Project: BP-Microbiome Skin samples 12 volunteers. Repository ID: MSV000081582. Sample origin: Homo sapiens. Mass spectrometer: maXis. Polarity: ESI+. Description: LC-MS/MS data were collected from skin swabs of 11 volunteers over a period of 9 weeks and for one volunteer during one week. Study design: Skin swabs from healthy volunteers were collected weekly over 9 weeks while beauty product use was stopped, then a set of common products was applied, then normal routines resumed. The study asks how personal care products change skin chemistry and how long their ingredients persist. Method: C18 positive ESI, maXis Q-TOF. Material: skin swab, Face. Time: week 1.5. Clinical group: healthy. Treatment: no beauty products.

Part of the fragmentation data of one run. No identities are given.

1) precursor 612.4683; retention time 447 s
strong (>30%): 269.246 270.253 612.470
medium (5-30%): 133.081 140.065 167.098 177.117 212.154 223.030 239.149 271.250 339.208 356.229 407.210 485.272 516.418 530.412 595.442

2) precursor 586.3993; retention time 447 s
strong (>30%): 586.402
medium (5-30%): 102.067 127.147 131.077 143.108 177.117 237.222 253.200 371.230 393.369 481.302 531.635 553.762 567.455 568.527 583.393 583.789 584.408

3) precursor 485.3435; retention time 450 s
strong (>30%): 485.345
medium (5-30%): 133.084 135.895 159.099 161.015 178.116 202.008 218.855 251.921 257.186 263.272 291.197 293.246 405.351 426.290 437.420 453.311 468.332

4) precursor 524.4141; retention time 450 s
strong (>30%): 140.064 269.246 522.589
medium (5-30%): 121.118 132.913 177.112 190.173 270.251 297.249 301.163 383.327 401.282 405.150 409.294 427.354 446.195 491.354 521.403

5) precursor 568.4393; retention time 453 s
strong (>30%): 269.247
medium (5-30%): 133.085 270.250 551.410 552.418 568.441
weak (<5%): 89.059 271.254

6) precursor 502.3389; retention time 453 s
strong (>30%): 405.357 406.355
medium (5-30%): 89.060 99.112 133.082 134.087 173.131 177.103 195.117 210.095 213.112 231.118 256.259 284.267 315.173 420.877 422.393 465.359

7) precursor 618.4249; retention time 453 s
strong (>30%): 215.130 265.153 315.289 338.180 368.184 393.321 427.333 533.277 601.340 616.456 616.524 618.420
medium (5-30%): 188.059 205.085 218.916 287.201 355.310 407.097

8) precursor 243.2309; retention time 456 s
strong (>30%): 97.116 149.122 161.136 163.151 210.031 225.131

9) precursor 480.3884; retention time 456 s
strong (>30%): 269.247
medium (5-30%): 133.083 270.248 271.247 285.277 463.364 464.361 480.391
weak (<5%): 89.059 90.063 107.066 159.119 177.105 283.202 351.704

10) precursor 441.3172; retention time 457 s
strong (>30%): 82.946 85.103 95.085 114.095 135.116 141.084 245.229 379.284 439.308 441.313
medium (5-30%): 97.096 123.080 242.151 297.211 316.714 339.208 373.041 381.032

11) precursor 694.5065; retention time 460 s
strong (>30%): 133.083 245.227 307.259 308.264 677.468 694.503
medium (5-30%): 102.069 177.115 203.071 216.104 221.144 350.264 369.306 455.790 467.338 610.068 639.507 692.495

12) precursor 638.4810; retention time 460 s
strong (>30%): 295.262
medium (5-30%): 133.084 135.108 177.112 296.264 309.278 559.414 560.418 621.455 622.458 622.476 638.481
weak (<5%): 113.099 114.006 140.072 294.844 555.470 561.426

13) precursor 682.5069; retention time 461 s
strong (>30%): 295.263 603.447 682.513
medium (5-30%): 121.100 133.083 137.126 203.168 221.125 243.141 291.180 293.166 296.263 325.279 600.508 604.438 665.475 666.480 667.513

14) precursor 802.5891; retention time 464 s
strong (>30%): 283.262 802.591
medium (5-30%): 133.086 283.319 284.262 297.280 785.559
weak (<5%): 89.059 134.092 177.106 178.120 281.250 317.698 325.197 397.230 517.588 726.187 786.552

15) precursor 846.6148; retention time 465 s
strong (>30%): 283.262
medium (5-30%): 133.084 177.113 284.265 285.269 829.597 846.611
weak (<5%): 131.072 162.087 216.134 281.250 303.188 309.213 311.295 369.181 378.200 838.952 844.160

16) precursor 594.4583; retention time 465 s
strong (>30%): 295.263
medium (5-30%): 110.107 177.114 251.251 255.240 276.155 296.266 577.423 594.455
weak (<5%): 133.084 136.118 137.127 144.073 175.102 189.081 207.049 297.266 327.284

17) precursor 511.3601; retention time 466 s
strong (>30%): 511.363
medium (5-30%): 107.966 141.167 152.074 179.147 209.157 221.136 243.151 254.144 287.184 309.283 309.332 348.160 356.785 413.266 478.376 493.409 494.422

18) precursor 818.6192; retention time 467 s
strong (>30%): 133.083 177.111 299.296 801.599 818.616
medium (5-30%): 144.070 169.191 171.118 171.136 179.133 256.240 284.267 311.294 383.227 479.024 507.319 639.469 673.083

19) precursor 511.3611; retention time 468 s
strong (>30%): 511.362
medium (5-30%): 99.112 149.127 154.131 163.899 168.037 189.168 215.203 239.153 255.178 270.220 309.271 373.260 375.217 451.286 493.411 496.793 509.349

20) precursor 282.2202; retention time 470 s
strong (>30%): 99.041 111.116 153.083 166.985 171.862 183.055 190.872 210.118 242.181 242.850
medium (5-30%): 209.179 223.199 263.233

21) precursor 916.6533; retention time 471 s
strong (>30%): 309.275 916.651
medium (5-30%): 89.064 111.083 133.080 165.161 177.117 178.118 181.124 219.118 225.943 248.913 301.211 310.279 310.314 565.958 697.977 789.980

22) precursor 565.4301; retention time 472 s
strong (>30%): 283.262
medium (5-30%): 95.085 151.142 179.117 221.149 257.103 261.176 282.009 282.824 283.304 284.265 300.183 327.296 415.334 485.369 521.412 555.831 565.436

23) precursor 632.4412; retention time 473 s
strong (>30%): 105.065 107.090 162.900 168.107 234.156 238.155 255.232 281.089 302.779 333.277 365.200 374.197 479.380 554.454 615.423 615.456 630.451 632.445

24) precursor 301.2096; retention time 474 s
strong (>30%): 301.209
medium (5-30%): 122.098 139.110 157.089 169.188 186.883 238.222 239.225 240.245 241.245 258.251 260.849 267.150 285.270
weak (<5%): 141.990 221.143 257.715 276.270

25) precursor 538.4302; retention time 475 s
strong (>30%): 283.261 521.401
medium (5-30%): 133.085 284.266 522.410 538.434
weak (<5%): 89.075 207.163 285.274 286.006 507.370 522.343 535.193 536.358 536.386

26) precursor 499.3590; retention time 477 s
strong (>30%): 499.354
medium (5-30%): 86.098 125.062 137.126 178.174 184.886 209.076 236.156 433.293 439.293 467.339 481.406 494.930 495.850 496.847 497.271 497.335 497.365

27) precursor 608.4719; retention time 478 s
strong (>30%): 309.279 608.473
medium (5-30%): 89.061 133.089 215.128 310.281 441.367 591.444 592.453
weak (<5%): 117.085 163.146 177.115 211.168 260.243 308.738 328.036 553.397 594.458

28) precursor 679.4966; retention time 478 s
strong (>30%): 309.277
medium (5-30%): 87.044 89.064 90.973 95.083 99.043 140.064 202.119 255.232 265.153 265.182 269.241 316.813 410.309 442.365 505.284 560.275 676.352

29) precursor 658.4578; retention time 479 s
strong (>30%): 658.461
medium (5-30%): 105.065 107.090 133.094 215.124 297.248 324.127 395.221 453.324 472.377 475.211 493.344 576.636 588.420 638.364 639.303 647.406 656.502

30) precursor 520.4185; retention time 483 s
strong (>30%): 309.278 310.282
medium (5-30%): 227.124 503.392 504.394
weak (<5%): 133.088 178.108 245.137 309.333 311.283 505.383 505.416 520.419

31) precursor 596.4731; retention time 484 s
strong (>30%): 297.278 579.446 596.470
medium (5-30%): 133.086 177.115 298.281
weak (<5%): 107.074 121.103 135.130 204.144 221.118 222.179 297.147 297.365 327.211 429.362 430.368 580.449

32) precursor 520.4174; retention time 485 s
strong (>30%): 227.126 309.276 310.278 483.370 484.364 503.395
medium (5-30%): 161.139 228.126 239.130 240.129 245.136 298.358 360.056 381.322 420.340 504.403 518.380 520.422

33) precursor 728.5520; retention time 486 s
strong (>30%): 297.277 728.552
medium (5-30%): 133.087 177.113 298.281 711.518 712.532
weak (<5%): 144.113 158.811 199.122 229.137 298.329 299.290 327.209 500.096 625.873 726.526 726.659

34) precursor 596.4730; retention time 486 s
strong (>30%): 297.279 298.284 579.442 596.470
medium (5-30%): 90.061 133.080 140.064 150.132 155.090 187.836 252.919 296.859 299.926 327.219 533.393 539.235 564.418 593.414

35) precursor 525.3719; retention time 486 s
strong (>30%): 525.374
medium (5-30%): 99.079 107.088 133.104 135.117 162.908 167.065 168.030 255.004 258.933 283.169 310.284 339.285 363.182 516.355 523.348 523.602 523.658

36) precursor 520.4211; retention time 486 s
strong (>30%): 309.276
medium (5-30%): 112.085 116.960 121.103 140.066 201.111 207.212 265.254 283.223 288.851 309.316 310.287 313.271 315.223 381.286 483.369 504.406 507.427

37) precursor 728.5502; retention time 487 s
strong (>30%): 297.277 298.273 728.553
medium (5-30%): 99.079 127.082 133.095 137.096 143.105 164.084 171.105 213.157 221.137 227.197 242.860 310.115 370.293 562.341 725.306

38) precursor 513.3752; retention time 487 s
strong (>30%): 513.372
medium (5-30%): 127.079 155.072 185.877 186.056 223.131 227.128 239.147 242.891 245.114 290.102 309.132 350.277 381.322 382.391 451.383 496.993 510.305

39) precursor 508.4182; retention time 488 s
strong (>30%): 133.087 297.277 298.282
medium (5-30%): 97.098 122.118 136.069 163.070 175.078 233.114 297.904 302.710 337.128 337.241 342.772 467.558 491.389 506.323 508.424

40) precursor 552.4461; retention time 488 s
strong (>30%): 89.056 173.079 200.204 211.099 270.161 288.000 289.189 297.280 304.900 342.118 342.971 355.187 407.021 533.149 549.387 549.466 550.629 552.447

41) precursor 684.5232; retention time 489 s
strong (>30%): 297.276 684.519
medium (5-30%): 133.083 141.070 155.105 298.042 298.280 300.246 327.222 341.309 343.306 415.230 425.376 489.241 537.371 581.716 667.503 668.502

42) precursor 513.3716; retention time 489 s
strong (>30%): 184.897 510.354 513.373
medium (5-30%): 125.097 256.272 309.290 311.244 311.303 336.949 350.337 371.175 385.172 417.175 434.059 465.776 491.998 510.418 511.326

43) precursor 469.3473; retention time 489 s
strong (>30%): 111.123 184.884 239.162 249.102 354.798 469.350
medium (5-30%): 175.128 181.124 203.129 245.176 352.801 355.779 358.785 372.063 419.309 466.334 466.523 467.386

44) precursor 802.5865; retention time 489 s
strong (>30%): 113.131 124.072 161.078 189.100 208.097 267.261 283.263 284.814 285.714 324.294 352.207 417.325 442.992 489.268 585.327 799.488 799.598 800.586

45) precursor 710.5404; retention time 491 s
strong (>30%): 123.113 140.068 161.106 201.102 215.132 235.137 239.242 289.111 323.290 324.301 385.238 433.148 442.248 452.254 569.341 607.293 617.472 710.544

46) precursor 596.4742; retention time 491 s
strong (>30%): 297.279
medium (5-30%): 133.085 140.064 161.132 227.197 239.230 255.096 255.229 283.323 298.287 309.269 399.254 531.146 545.156 579.433 580.460 593.426 596.475

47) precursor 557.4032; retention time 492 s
strong (>30%): 557.402
medium (5-30%): 95.085 140.066 204.022 231.164 257.164 279.143 285.163 285.254 287.144 297.279 299.286 317.217 374.106 445.155 525.849 537.404 546.791

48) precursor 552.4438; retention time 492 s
strong (>30%): 297.278 298.278 535.417 552.444
medium (5-30%): 90.978 125.131 133.088 143.084 152.939 227.236 245.142 297.319 310.308 327.206 407.294 536.415 550.374 550.628

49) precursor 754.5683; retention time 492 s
strong (>30%): 283.266 323.295 754.564
medium (5-30%): 89.061 155.182 175.104 184.894 207.143 239.058 249.140 324.299 338.330 353.244 563.748 737.542 739.576 751.485 751.585

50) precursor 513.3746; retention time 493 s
strong (>30%): 513.374
medium (5-30%): 87.049 97.063 113.131 149.093 162.900 181.952 211.163 229.116 245.133 252.012 311.251 321.252 351.298 352.260 371.159 446.796 494.532

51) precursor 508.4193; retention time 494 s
strong (>30%): 133.083 158.966 297.278 298.276 491.398
medium (5-30%): 80.948 125.133 149.059 161.028 167.078 171.134 186.941 251.063 302.209 331.183 342.228 489.853 505.369

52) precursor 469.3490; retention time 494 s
strong (>30%): 107.968 469.351
medium (5-30%): 167.175 186.153 193.126 200.102 203.182 208.921 216.035 287.170 310.819 311.327 313.270 320.860 352.808 382.900 442.829 451.387

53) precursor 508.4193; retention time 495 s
strong (>30%): 133.083 193.079 286.901 294.858 297.277 297.332 298.880 310.816 365.299 367.208 393.306 421.889 449.716 467.141 468.990 484.941 489.804 505.364

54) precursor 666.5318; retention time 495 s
strong (>30%): 323.295 324.289
medium (5-30%): 88.979 133.092 140.075 145.124 175.091 201.000 244.156 276.931 279.267 283.268 313.200 323.035 331.226 474.799 622.421 664.533

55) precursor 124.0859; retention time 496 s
strong (>30%): 124.083 124.103
medium (5-30%): 123.097 124.034

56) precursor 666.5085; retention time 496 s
strong (>30%): 87.051 283.265 323.291 324.297 386.792 663.409 666.505
medium (5-30%): 117.089 176.137 209.157 321.184 342.780 362.194 413.439 465.841 564.385 650.480 656.987

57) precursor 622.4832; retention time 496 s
strong (>30%): 323.294 622.476
medium (5-30%): 83.092 151.115 162.900 190.903 203.075 244.184 267.148 283.258 317.227 324.303 369.253 429.379 581.486 605.454 605.494 607.430

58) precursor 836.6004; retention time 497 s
strong (>30%): 143.101 167.890 177.130 178.125 205.139 210.187 219.255 227.197 253.222 283.260 361.301 836.600
medium (5-30%): 157.087 215.127 248.926 267.102 284.266 653.271

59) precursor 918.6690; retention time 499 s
strong (>30%): 311.295 918.660
medium (5-30%): 87.082 131.072 227.928 246.915 250.916 269.267 312.191 312.298 433.951 474.379 507.364 675.977 677.980 678.980 789.978 916.716

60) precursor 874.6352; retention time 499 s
strong (>30%): 311.295
medium (5-30%): 89.060 133.086 227.125 302.807 312.295 355.326 357.803 370.282 409.338 429.269 467.472 601.097 681.853 808.779 858.624 872.641 874.645

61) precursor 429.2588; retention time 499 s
strong (>30%): 90.982 258.881 283.176 295.080 396.328 429.263
medium (5-30%): 101.057 153.054 203.894 299.199 300.973 316.152 341.177 373.321 395.260 395.299 427.324 427.351

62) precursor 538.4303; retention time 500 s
strong (>30%): 83.083 117.057 161.081 168.032 177.106 189.152 239.121 244.847 270.917 279.063 283.179 297.181 299.316 333.234 493.405 493.416 535.347 538.427

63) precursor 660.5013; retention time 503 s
strong (>30%): 133.085 149.057 205.949 213.116 215.124 221.161 239.178 265.147 313.285 352.249 361.300 371.254 423.304 433.363 545.861 603.395 644.496 660.501

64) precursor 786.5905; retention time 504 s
strong (>30%): 311.295
medium (5-30%): 89.061 187.129 227.062 285.133 310.193 311.347 312.296 313.282 379.265 416.964 429.289 515.231 639.088 769.568 770.699 783.512 783.929

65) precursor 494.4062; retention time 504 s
strong (>30%): 87.044 117.087 161.076 161.129 173.179 177.113 190.897 205.131 211.249 239.147 249.136 264.193 271.199 307.942 380.970 449.378 455.333 494.404

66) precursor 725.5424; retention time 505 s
strong (>30%): 96.092 128.146 133.081 177.110 185.119 199.142 213.187 215.120 215.137 310.284 311.291 313.303 347.226 394.226 397.238 513.423 583.396 707.237

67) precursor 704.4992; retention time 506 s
strong (>30%): 704.505
medium (5-30%): 133.090 146.094 169.129 222.149 265.163 311.292 312.302 313.331 421.837 423.353 580.500 591.264 660.053 684.508 695.464 700.529 701.239

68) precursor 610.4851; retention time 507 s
strong (>30%): 311.293 610.489
medium (5-30%): 117.094 133.082 167.106 177.112 178.121 221.130 295.084 299.251 311.342 312.296 313.288 593.467 593.515 594.461
weak (<5%): 309.274 596.461

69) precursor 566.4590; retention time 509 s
strong (>30%): 311.295 566.461
medium (5-30%): 133.089 168.040 177.108 288.230 310.315 312.295 313.306 549.434 550.442
weak (<5%): 163.146 171.136 219.886 263.170 399.358 412.345 563.406

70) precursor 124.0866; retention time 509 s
strong (>30%): 124.039 124.086

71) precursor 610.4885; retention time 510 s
strong (>30%): 311.292 312.296 610.490
medium (5-30%): 133.083 184.884 197.130 211.044 215.174 271.228 319.214 324.821 329.237 406.272 460.237 593.988 597.569 607.403 608.423

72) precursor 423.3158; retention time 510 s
strong (>30%): 423.316
medium (5-30%): 132.998 142.999 175.992 201.057 223.108 226.954 255.233 269.101 327.849 379.226 396.234 398.236 400.231 401.232 416.229 421.074 421.164

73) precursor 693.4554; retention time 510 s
strong (>30%): 175.135 177.114 203.061 207.089 229.151 244.166 265.176 270.162 319.892 329.239 330.250 344.767 418.292 546.326 561.367 691.368 691.469 693.447

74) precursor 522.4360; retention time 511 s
strong (>30%): 311.293
medium (5-30%): 312.299 313.314 505.412 507.405 522.430
weak (<5%): 132.941 173.089 173.152 173.178 214.155 217.184 255.238 311.366 416.286 443.365 471.254 506.097
